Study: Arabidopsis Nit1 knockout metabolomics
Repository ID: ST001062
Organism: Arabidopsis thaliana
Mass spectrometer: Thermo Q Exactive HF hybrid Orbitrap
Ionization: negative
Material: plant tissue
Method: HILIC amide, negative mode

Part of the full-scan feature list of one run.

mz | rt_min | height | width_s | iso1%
146.9650 | 0.46 | 8.5e5 | 23 | -
61.9870 | 0.47 | 3.6e6 | 3 | -
61.9870 | 0.50 | 4.0e6 | 2 | -
144.9225 | 0.50 | 1.7e6 | 3 | -
61.9870 | 0.53 | 4.0e6 | 5 | -
144.9225 | 0.53 | 1.7e6 | 2 | -
61.9870 | 0.55 | 3.7e6 | 3 | -
115.9196 | 0.55 | 1.6e6 | 21 | -
118.9231 | 0.55 | 3.2e5 | 3 | -
167.8360 | 0.55 | 2.9e5 | 44 | -
146.9650 | 0.55 | 8.7e5 | 10 | -
162.8383 | 0.55 | 6.2e5 | 31 | -
119.9459 | 0.55 | 4.7e5 | 7 | -
134.8936 | 0.55 | 4.1e5 | 9 | -
144.9225 | 0.58 | 1.8e6 | 5 | -
61.9871 | 0.64 | 4.0e6 | 5 | -
116.9274 | 0.64 | 1.8e6 | 42 | -
118.9232 | 0.64 | 3.2e5 | 4 | -
144.9225 | 0.65 | 1.9e6 | 4 | -
146.9650 | 0.65 | 9.0e5 | 5 | -
101.9326 | 0.65 | 7.1e5 | 16 | -
119.9459 | 0.65 | 5.1e5 | 24 | -
153.8677 | 0.65 | 3.8e5 | 43 | -
99.9246 | 0.65 | 3.7e5 | 25 | 11
132.8668 | 0.66 | 3.5e5 | 17 | -
169.8333 | 0.69 | 3.4e5 | 44 | -
98.9380 | 0.72 | 3.1e5 | 23 | -
118.9232 | 0.72 | 3.1e5 | 10 | -
61.9871 | 0.73 | 3.8e6 | 3 | -
165.0198 | 0.73 | 5.5e5 | 2 | -
237.0167 | 0.73 | 3.1e5 | 2 | -
141.0197 | 0.74 | 1.8e6 | 2 | 8
118.0036 | 0.74 | 1.6e6 | 3 | -
115.9196 | 0.74 | 1.5e6 | 3 | -
161.0097 | 0.74 | 1.3e6 | 3 | 7
239.0323 | 0.74 | 3.9e5 | 3 | 12
150.9963 | 0.74 | 3.0e5 | 3 | -
109.9985 | 0.76 | 1.1e6 | 2 | -
116.0243 | 0.76 | 9.6e5 | 3 | 7
108.9855 | 0.78 | 1.6e6 | 2 | 4
146.9650 | 0.78 | 8.4e5 | 9 | -
144.0194 | 0.78 | 4.8e5 | 3 | 7
98.9479 | 0.79 | 9.8e5 | 2 | -
87.0023 | 0.79 | 5.3e5 | 1 | -
117.0197 | 0.79 | 3.9e5 | 2 | -
121.0033 | 0.79 | 3.6e5 | 1 | -
100.9449 | 0.79 | 2.8e5 | 2 | -
148.9517 | 0.79 | 3.0e5 | 2 | -
94.0035 | 0.80 | 6.7e5 | 2 | -
118.0148 | 0.80 | 4.6e5 | 2 | -
132.0193 | 0.81 | 2.1e6 | 2 | 6
163.9474 | 0.82 | 2.0e6 | 2 | 3
115.9196 | 0.82 | 1.5e6 | 4 | -
112.9982 | 0.82 | 6.0e5 | 2 | -
61.9871 | 0.84 | 3.7e6 | 2 | -
195.9198 | 0.84 | 4.5e5 | 2 | -
168.0196 | 0.84 | 3.6e5 | 2 | -
98.9381 | 0.84 | 3.2e5 | 1 | -
155.1433 | 0.85 | 3.3e5 | 2 | -
243.1239 | 0.85 | 3.3e5 | 2 | 13
115.9196 | 0.86 | 1.6e6 | 2 | -
221.9057 | 0.86 | 3.9e5 | 2 | -
165.0401 | 0.87 | 4.0e5 | 1 | 6
173.9255 | 0.87 | 2.9e5 | 52 | -
313.0789 | 0.88 | 4.5e5 | 2 | 20
239.0597 | 0.88 | 6.0e5 | 3 | -
144.9225 | 0.90 | 1.9e6 | 4 | -
61.9871 | 0.91 | 3.9e6 | 4 | -
128.0343 | 0.91 | 2.3e6 | 9 | -
146.9650 | 0.91 | 8.3e5 | 7 | -
101.9326 | 0.91 | 7.0e5 | 5 | -
109.9985 | 0.91 | 3.2e5 | 2 | -
233.1547 | 0.92 | 4.9e5 | 2 | 20
65.0132 | 0.92 | 3.6e6 | 2 | 3
458.1035 | 0.92 | 6.6e5 | 2 | 24
116.0243 | 0.93 | 1.3e6 | 3 | 5
147.0304 | 0.93 | 3.1e5 | 2 | -
156.0559 | 0.93 | 2.7e5 | 3 | -
130.0400 | 0.94 | 2.5e6 | 2 | 7
118.0400 | 0.94 | 1.1e6 | 2 | 6
144.0558 | 0.94 | 7.0e5 | 2 | 10
140.0245 | 0.94 | 4.1e5 | 2 | -
142.0401 | 0.94 | 3.8e5 | 3 | -
164.0458 | 0.95 | 2.5e6 | 2 | 7
239.1289 | 0.95 | 1.2e6 | 2 | 14
101.9326 | 0.95 | 7.7e5 | 6 | 6
239.0598 | 0.95 | 6.8e5 | 2 | -
132.8668 | 0.95 | 5.1e5 | 16 | -
65.9972 | 0.95 | 3.2e5 | 2 | -
155.8648 | 0.95 | 2.7e5 | 43 | -
121.0396 | 0.96 | 2.7e6 | 2 | 7
107.0239 | 0.96 | 1.8e6 | 2 | 5
61.9871 | 0.97 | 4.2e6 | 2 | -
115.9196 | 0.97 | 1.5e6 | 5 | -
98.9380 | 0.97 | 3.5e5 | 8 | -
61.9871 | 0.98 | 3.7e6 | 3 | -
66.0085 | 0.98 | 1.5e6 | 1 | -
187.0508 | 0.98 | 5.9e5 | 2 | -
169.0400 | 0.98 | 5.3e5 | 2 | -
132.0557 | 0.98 | 5.1e5 | 2 | -
108.0192 | 0.98 | 4.6e5 | 2 | -
321.2108 | 0.99 | 1.0e6 | 2 | 18
185.0173 | 0.99 | 5.7e5 | 2 | -
152.0279 | 1.00 | 1.5e6 | 2 | -
120.0557 | 1.00 | 6.6e5 | 2 | -
68.0124 | 1.00 | 4.5e5 | 2 | -
113.0168 | 1.00 | 4.4e5 | 2 | -
88.9691 | 1.00 | 2.8e5 | 2 | -
239.0925 | 1.01 | 1.5e6 | 2 | 12
134.0350 | 1.01 | 1.2e6 | 3 | 5
101.9326 | 1.01 | 7.2e5 | 3 | -
116.0243 | 1.01 | 7.2e5 | 2 | 7
307.1953 | 1.01 | 4.8e5 | 2 | 18
162.0408 | 1.01 | 4.0e5 | 2 | -
211.0973 | 1.01 | 3.5e5 | 2 | -
267.1242 | 1.01 | 3.1e5 | 2 | -
197.8075 | 1.01 | 2.2e6 | 57 | 3
195.1022 | 1.01 | 1.8e6 | 2 | 11
151.1120 | 1.01 | 1.8e6 | 2 | 11
195.8104 | 1.01 | 1.8e6 | 57 | 3
337.2059 | 1.01 | 8.7e5 | 2 | 18
138.0121 | 1.01 | 6.0e5 | 2 | -
148.0507 | 1.01 | 5.9e5 | 2 | -
65.0132 | 1.01 | 5.8e5 | 2 | -
598.5063 | 1.01 | 4.3e5 | 2 | 38
83.0126 | 1.01 | 3.8e5 | 2 | -
146.0351 | 1.01 | 2.7e5 | 2 | -
181.0501 | 1.01 | 2.7e5 | 3 | -
268.9433 | 1.02 | 3.0e5 | 2 | -
210.0084 | 1.03 | 2.2e6 | 2 | 5
138.0187 | 1.03 | 8.2e5 | 2 | -
279.1638 | 1.03 | 6.9e5 | 2 | 15
92.0242 | 1.03 | 3.8e5 | 2 | -
120.0192 | 1.03 | 3.4e5 | 3 | -
122.0349 | 1.04 | 2.2e6 | 2 | -
95.0239 | 1.04 | 2.1e6 | 2 | -
109.0396 | 1.04 | 1.9e6 | 3 | 5
106.0399 | 1.04 | 1.5e6 | 2 | 5
121.0284 | 1.04 | 4.1e5 | 1 | -
98.0235 | 1.04 | 3.3e5 | 1 | -
69.0081 | 1.04 | 3.1e5 | 2 | -
309.1745 | 1.04 | 1.3e6 | 2 | 13
115.9196 | 1.04 | 1.2e6 | 2 | -
241.8235 | 1.04 | 7.7e5 | 1 | -
272.0060 | 1.04 | 5.5e5 | 2 | -
243.8204 | 1.04 | 5.4e5 | 1 | -
218.8170 | 1.04 | 3.8e5 | 2 | -
220.8140 | 1.04 | 3.7e5 | 2 | -
176.8742 | 1.04 | 3.2e5 | 2 | -
350.1259 | 1.04 | 2.9e5 | 2 | -
92.0242 | 1.05 | 8.3e5 | 1 | 2
165.9783 | 1.05 | 4.9e5 | 2 | -
178.8798 | 1.06 | 2.8e6 | 4 | 2
158.9002 | 1.06 | 1.4e6 | 2 | -
158.9240 | 1.06 | 1.1e6 | 2 | -
200.8806 | 1.06 | 1.0e6 | 2 | 2
138.9396 | 1.06 | 8.7e5 | 2 | -
285.8410 | 1.06 | 8.6e5 | 2 | -
95.0239 | 1.06 | 7.4e5 | 2 | -
126.9045 | 1.06 | 7.1e5 | 7 | -
155.9056 | 1.06 | 6.4e5 | 2 | -
201.8764 | 1.06 | 6.1e5 | 2 | -
231.8564 | 1.06 | 4.8e5 | 2 | 11
197.8862 | 1.06 | 4.1e5 | 2 | -
381.2320 | 1.06 | 3.8e5 | 2 | 17
121.0284 | 1.07 | 3.2e6 | 2 | 8
264.8301 | 1.07 | 2.1e6 | 2 | -
162.9816 | 1.07 | 1.0e6 | 2 | -
118.9915 | 1.07 | 9.3e5 | 1 | -
266.8268 | 1.07 | 8.7e5 | 2 | -
206.8543 | 1.07 | 8.3e5 | 4 | -
142.9129 | 1.07 | 4.9e5 | 4 | -
208.8506 | 1.07 | 2.9e5 | 3 | -
248.8594 | 1.07 | 2.7e5 | 3 | -
307.9222 | 1.08 | 1.1e6 | 2 | 6
241.8235 | 1.08 | 8.2e5 | 2 | -
353.2008 | 1.08 | 6.4e5 | 2 | 20
243.8205 | 1.08 | 5.5e5 | 2 | -
186.9031 | 1.08 | 5.3e5 | 4 | -
301.8351 | 1.08 | 3.4e5 | 2 | -
218.8170 | 1.09 | 5.0e5 | 3 | -
183.8477 | 1.09 | 4.8e5 | 5 | -
220.8140 | 1.09 | 4.7e5 | 2 | -
160.9036 | 1.09 | 3.0e5 | 2 | -
185.8446 | 1.09 | 2.9e5 | 4 | -
107.0239 | 1.10 | 2.0e6 | 2 | -
299.0346 | 1.10 | 1.1e6 | 2 | 13
278.8287 | 1.10 | 4.9e5 | 2 | -
176.8742 | 1.10 | 4.3e5 | 2 | -
280.8256 | 1.10 | 3.3e5 | 2 | -
155.8733 | 1.10 | 3.0e5 | 3 | -
339.2655 | 1.11 | 2.9e6 | 2 | 21
144.9225 | 1.11 | 1.9e6 | 3 | -
402.2614 | 1.11 | 8.2e5 | 2 | 18
375.2424 | 1.11 | 4.9e5 | 2 | -
115.9196 | 1.11 | 1.6e6 | 6 | -
116.9274 | 1.11 | 1.6e6 | 9 | -
255.8223 | 1.11 | 1.4e6 | 3 | -
101.9326 | 1.11 | 7.7e5 | 4 | 6
160.8412 | 1.11 | 5.7e5 | 4 | -
146.9650 | 1.11 | 5.5e5 | 5 | -
162.8383 | 1.11 | 5.3e5 | 4 | -
259.8164 | 1.11 | 4.6e5 | 3 | -
153.8677 | 1.11 | 4.0e5 | 7 | -
98.9380 | 1.11 | 3.8e5 | 9 | -
109.0283 | 1.11 | 3.3e5 | 2 | -
119.9459 | 1.11 | 3.2e5 | 2 | -
387.0517 | 1.11 | 3.1e5 | 2 | -
267.1605 | 1.12 | 1.4e6 | 2 | 15
257.8194 | 1.12 | 1.3e6 | 3 | -
132.8668 | 1.12 | 3.5e5 | 7 | -
167.8360 | 1.12 | 2.9e5 | 3 | -
169.8333 | 1.12 | 2.8e5 | 3 | -
106.0399 | 1.13 | 6.3e5 | 2 | -
311.1691 | 1.13 | 5.2e5 | 3 | 18
397.2269 | 1.13 | 5.1e5 | 2 | -
120.0556 | 1.13 | 4.0e5 | 2 | -
92.0242 | 1.14 | 3.2e5 | 2 | -
61.9871 | 1.15 | 3.8e6 | 6 | -
146.9958 | 1.15 | 4.1e5 | 2 | -
221.0817 | 1.15 | 2.9e5 | 2 | -
197.8075 | 1.15 | 1.8e6 | 8 | 2
99.0076 | 1.15 | 1.8e6 | 1 | 4
195.8104 | 1.15 | 1.4e6 | 8 | 3
139.9980 | 1.15 | 3.5e5 | 1 | 11
119.9459 | 1.15 | 3.3e5 | 3 | -
200.0196 | 1.16 | 3.6e6 | 2 | 8
144.9225 | 1.16 | 1.9e6 | 6 | 1
115.0026 | 1.16 | 1.4e6 | 2 | 5
347.0260 | 1.16 | 8.1e5 | 2 | -
145.0133 | 1.16 | 6.7e5 | 2 | -
134.8936 | 1.16 | 6.6e5 | 8 | -
154.9978 | 1.16 | 6.1e5 | 2 | -
89.0232 | 1.16 | 5.9e5 | 3 | -
258.0444 | 1.16 | 5.5e5 | 2 | 13
259.0033 | 1.16 | 3.8e5 | 2 | -
208.9693 | 1.19 | 1.4e6 | 2 | -
419.0674 | 1.19 | 4.9e5 | 2 | -
68.0129 | 1.19 | 4.6e5 | 2 | -
129.0547 | 1.19 | 4.0e5 | 2 | -
121.0284 | 1.19 | 3.8e5 | 2 | -
115.9196 | 1.19 | 1.4e6 | 2 | -
108.0192 | 1.19 | 1.2e6 | 2 | -
255.8224 | 1.19 | 8.5e5 | 2 | -
257.8194 | 1.19 | 8.1e5 | 2 | -
101.9326 | 1.19 | 7.3e5 | 7 | -
187.8605 | 1.19 | 3.7e5 | 2 | -
259.8164 | 1.19 | 2.9e5 | 2 | -
151.0391 | 1.20 | 3.9e5 | 2 | -
91.0025 | 1.21 | 2.0e6 | 24 | -
462.0062 | 1.22 | 1.7e6 | 2 | 13
327.9327 | 1.22 | 1.4e6 | 2 | 7
292.7737 | 1.22 | 3.8e5 | 2 | -
380.7144 | 1.23 | 4.3e6 | 2 | -
436.6493 | 1.23 | 3.9e6 | 2 | -
337.7402 | 1.23 | 3.0e6 | 2 | 13
276.7994 | 1.23 | 2.6e6 | 2 | -
563.5542 | 1.23 | 2.5e6 | 2 | -
531.6296 | 1.23 | 1.4e6 | 2 | -
438.6497 | 1.23 | 1.4e6 | 2 | -
227.8303 | 1.23 | 9.3e5 | 2 | -
255.8332 | 1.23 | 7.8e5 | 2 | -
253.8097 | 1.23 | 6.9e5 | 2 | -
440.6452 | 1.23 | 4.9e5 | 2 | -
224.8356 | 1.23 | 4.5e5 | 2 | -
327.9070 | 1.23 | 4.5e5 | 2 | -
313.8389 | 1.23 | 4.3e5 | 3 | -
435.6522 | 1.23 | 2.9e5 | 2 | -
213.9635 | 1.23 | 2.3e6 | 2 | -
316.7394 | 1.23 | 2.2e6 | 3 | -
196.9757 | 1.23 | 1.7e6 | 1 | -
471.6183 | 1.23 | 1.3e6 | 2 | -
245.8042 | 1.23 | 1.2e6 | 3 | -
448.6500 | 1.23 | 1.1e6 | 2 | -
101.0232 | 1.23 | 1.1e6 | 1 | -
318.7376 | 1.23 | 1.0e6 | 3 | -
344.7137 | 1.23 | 8.6e5 | 3 | -
439.6938 | 1.23 | 6.8e5 | 2 | -
229.8336 | 1.23 | 5.4e5 | 2 | -
68.0129 | 1.23 | 4.4e5 | 4 | -
247.8014 | 1.23 | 4.4e5 | 3 | -
473.6156 | 1.23 | 4.0e5 | 2 | -
198.0039 | 1.23 | 3.9e5 | 2 | -
346.7109 | 1.23 | 2.8e5 | 3 | -
379.6828 | 1.24 | 6.4e5 | 2 | -
171.0655 | 1.24 | 6.1e5 | 2 | -
347.7583 | 1.24 | 5.5e5 | 3 | -
252.7779 | 1.24 | 4.5e5 | 2 | -
381.6797 | 1.24 | 4.4e5 | 2 | -
349.7551 | 1.24 | 3.2e5 | 3 | -
187.0509 | 1.24 | 2.8e5 | 2 | -
315.0296 | 1.25 | 2.0e6 | 2 | -
289.7439 | 1.25 | 3.6e5 | 5 | -
251.0961 | 1.25 | 2.9e5 | 2 | -
309.9013 | 1.26 | 2.5e6 | 2 | 12
215.0194 | 1.26 | 9.4e5 | 2 | -
264.9347 | 1.26 | 8.4e5 | 2 | -
329.0128 | 1.26 | 7.4e5 | 2 | -
154.9728 | 1.26 | 5.4e5 | 2 | -
299.9192 | 1.26 | 4.0e5 | 3 | -
187.0242 | 1.26 | 2.7e5 | 3 | -
185.0351 | 1.27 | 1.3e6 | 2 | -
134.8937 | 1.27 | 1.1e6 | 3 | -
291.0911 | 1.27 | 6.4e5 | 2 | -
819.5287 | 1.27 | 5.9e5 | 2 | -
287.7469 | 1.27 | 5.7e5 | 3 | -
261.0256 | 1.27 | 5.2e5 | 2 | -
115.0389 | 1.27 | 4.9e5 | 2 | -
112.6548 | 1.27 | 3.9e5 | 2 | -
129.0183 | 1.28 | 2.3e6 | 2 | -
508.9956 | 1.28 | 8.5e5 | 2 | -
281.1431 | 1.28 | 8.2e5 | 2 | -
859.4836 | 1.28 | 3.0e5 | 1 | -
242.1762 | 1.28 | 4.0e6 | 2 | 17
297.1532 | 1.28 | 3.7e6 | 4 | 17
173.0085 | 1.28 | 2.5e6 | 2 | -
417.0600 | 1.28 | 2.4e6 | 2 | -
151.0392 | 1.28 | 2.4e6 | 2 | -
221.0453 | 1.28 | 1.5e6 | 2 | -
300.9218 | 1.28 | 1.4e6 | 2 | -
139.0391 | 1.28 | 1.4e6 | 2 | -
444.0789 | 1.28 | 1.2e6 | 2 | -
111.0077 | 1.28 | 1.2e6 | 2 | -
85.0283 | 1.28 | 8.6e5 | 2 | -
427.0884 | 1.28 | 8.3e5 | 2 | -
215.1287 | 1.28 | 7.9e5 | 1 | -
127.0390 | 1.28 | 7.8e5 | 3 | -
321.0620 | 1.28 | 5.6e5 | 2 | -
419.0566 | 1.28 | 5.5e5 | 1 | -
71.0126 | 1.28 | 5.1e5 | 2 | -
169.0135 | 1.28 | 4.5e5 | 1 | -
165.0219 | 1.28 | 4.2e5 | 2 | -
71.7503 | 1.28 | 4.1e5 | 2 | -
224.8033 | 1.28 | 3.8e5 | 5 | -
363.0726 | 1.28 | 3.3e5 | 1 | -
333.8514 | 1.28 | 2.9e5 | 1 | -
136.8907 | 1.28 | 2.8e5 | 3 | -
208.9855 | 1.29 | 4.1e6 | 2 | 9
791.4974 | 1.29 | 3.1e6 | 2 | 45
128.0343 | 1.29 | 2.3e6 | 24 | -
236.0048 | 1.29 | 1.7e6 | 2 | -
197.8075 | 1.29 | 1.6e6 | 6 | -
115.9196 | 1.29 | 1.1e6 | 2 | -
122.0349 | 1.29 | 1.0e6 | 1 | -
199.8046 | 1.29 | 7.5e5 | 6 | -
101.9326 | 1.29 | 6.2e5 | 6 | -
781.4689 | 1.29 | 4.8e5 | 1 | -
68.0129 | 1.29 | 4.7e5 | 2 | -
279.1240 | 1.29 | 4.4e5 | 1 | -
343.0286 | 1.29 | 4.2e5 | 2 | -
229.0353 | 1.29 | 4.1e5 | 2 | -
160.8412 | 1.29 | 2.8e5 | 9 | -
138.0187 | 1.29 | 2.7e5 | 2 | -
282.0665 | 1.30 | 8.5e5 | 2 | -
196.9756 | 1.30 | 4.0e5 | 2 | -
157.0498 | 1.31 | 1.1e6 | 2 | -
277.0754 | 1.31 | 6.7e5 | 2 | -
236.0961 | 1.31 | 4.7e5 | 1 | -
162.8383 | 1.31 | 2.8e5 | 7 | -
93.0334 | 1.31 | 1.1e6 | 2 | -
252.9004 | 1.31 | 4.4e5 | 2 | -
257.8193 | 1.31 | 3.5e5 | 3 | -
255.8224 | 1.31 | 3.1e5 | 3 | -
98.9380 | 1.31 | 2.7e5 | 10 | -
195.8104 | 1.32 | 1.3e6 | 6 | -
201.1128 | 1.32 | 9.3e5 | 2 | -
228.1604 | 1.32 | 8.2e5 | 2 | -
152.0344 | 1.32 | 6.6e5 | 2 | -
371.9688 | 1.32 | 3.8e5 | 2 | -
131.0704 | 1.32 | 3.0e5 | 3 | -
444.0789 | 1.33 | 2.7e6 | 2 | 21
91.0025 | 1.33 | 2.0e6 | 39 | -
508.9957 | 1.33 | 9.4e5 | 2 | 23
126.9519 | 1.33 | 9.3e5 | 2 | -
113.9878 | 1.33 | 7.8e5 | 4 | -
321.0619 | 1.33 | 7.1e5 | 2 | 15
281.0668 | 1.33 | 5.9e5 | 2 | -
225.1131 | 1.33 | 5.7e5 | 2 | 15
193.0137 | 1.33 | 4.4e5 | 1 | -
519.1150 | 1.33 | 4.0e5 | 1 | -
248.9605 | 1.33 | 3.7e5 | 2 | -
132.8668 | 1.33 | 3.4e5 | 5 | -
363.0725 | 1.33 | 3.3e5 | 2 | -
153.8677 | 1.33 | 3.1e5 | 5 | -
165.0186 | 1.34 | 2.2e6 | 2 | 7
163.0393 | 1.34 | 3.6e5 | 2 | -
113.0068 | 1.34 | 3.1e5 | 3 | -
274.0725 | 1.35 | 4.1e6 | 2 | 16
380.0992 | 1.35 | 3.4e6 | 2 | 18
370.0703 | 1.35 | 2.4e6 | 2 | -
334.0937 | 1.35 | 2.3e6 | 2 | -
91.0025 | 1.35 | 1.8e6 | 2 | -
397.0893 | 1.35 | 1.3e6 | 2 | -
372.0672 | 1.35 | 6.8e5 | 2 | 21
113.9947 | 1.35 | 3.5e5 | 2 | -
125.0346 | 1.35 | 2.9e5 | 2 | -
315.0298 | 1.36 | 3.3e6 | 2 | 15
177.0398 | 1.36 | 3.1e6 | 1 | 6
138.0551 | 1.36 | 2.3e6 | 2 | -
279.0911 | 1.36 | 2.2e6 | 2 | -
